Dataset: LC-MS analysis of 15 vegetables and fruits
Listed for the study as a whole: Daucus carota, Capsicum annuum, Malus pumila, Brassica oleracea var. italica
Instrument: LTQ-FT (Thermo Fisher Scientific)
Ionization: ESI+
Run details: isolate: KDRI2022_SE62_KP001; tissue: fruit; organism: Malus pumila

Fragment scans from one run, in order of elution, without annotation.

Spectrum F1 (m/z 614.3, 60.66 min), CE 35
M/Z;rel_int
454.2;0.254
466.4;0.227
526.5;0.224
563.7;0.240
567.5;0.218
578.1;0.377
583.6;0.217
596.3;1.000
597.2;0.388
604.9;0.401

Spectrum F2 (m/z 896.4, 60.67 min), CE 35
M/Z;rel_int
280.3;0.041
298.3;0.136
558.3;0.157
734.3;1.000

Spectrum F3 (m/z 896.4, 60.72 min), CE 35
M/Z;rel_int
298.3;0.127
558.3;0.163
734.3;1.000

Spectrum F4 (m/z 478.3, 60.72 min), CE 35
M/Z;rel_int
224.2;0.073
280.3;0.055
298.2;0.059
316.3;1.000
340.3;0.031
358.3;0.066
442.4;0.056
460.3;0.117

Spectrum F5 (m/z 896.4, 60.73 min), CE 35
M/Z;rel_int
298.3;0.184
299.3;0.044
558.3;0.160
559.3;0.099
734.3;1.000
735.4;0.745

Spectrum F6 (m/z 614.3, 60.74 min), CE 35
M/Z;rel_int
345.2;0.360
381.3;0.347
494.5;0.359
525.7;0.606
547.6;0.834
555.6;0.484
577.8;0.341
591.0;0.427
596.4;1.000
606.0;0.386

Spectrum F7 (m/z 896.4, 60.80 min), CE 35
M/Z;rel_int
298.2;0.124
558.3;0.142
734.3;1.000

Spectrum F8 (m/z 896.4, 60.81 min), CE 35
M/Z;rel_int
298.3;0.154
299.4;0.043
558.3;0.127
559.4;0.061
734.3;1.000
735.3;0.734

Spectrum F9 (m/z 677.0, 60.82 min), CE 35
M/Z;rel_int
478.7;0.233
485.5;0.394
513.1;0.249
585.4;0.301
594.6;0.322
596.6;0.376
620.7;0.263
634.1;0.256
658.6;1.000
659.4;0.441

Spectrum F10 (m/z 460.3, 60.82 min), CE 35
M/Z;rel_int
262.3;0.520
264.4;0.042
280.3;0.354
298.2;0.108
424.4;0.051
442.3;1.000

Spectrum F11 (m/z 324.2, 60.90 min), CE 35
M/Z;rel_int
212.1;0.030
268.1;1.000

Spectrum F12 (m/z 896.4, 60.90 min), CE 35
M/Z;rel_int
280.3;0.031
298.3;0.176
299.3;0.066
558.3;0.137
559.5;0.085
734.3;1.000
735.3;0.737
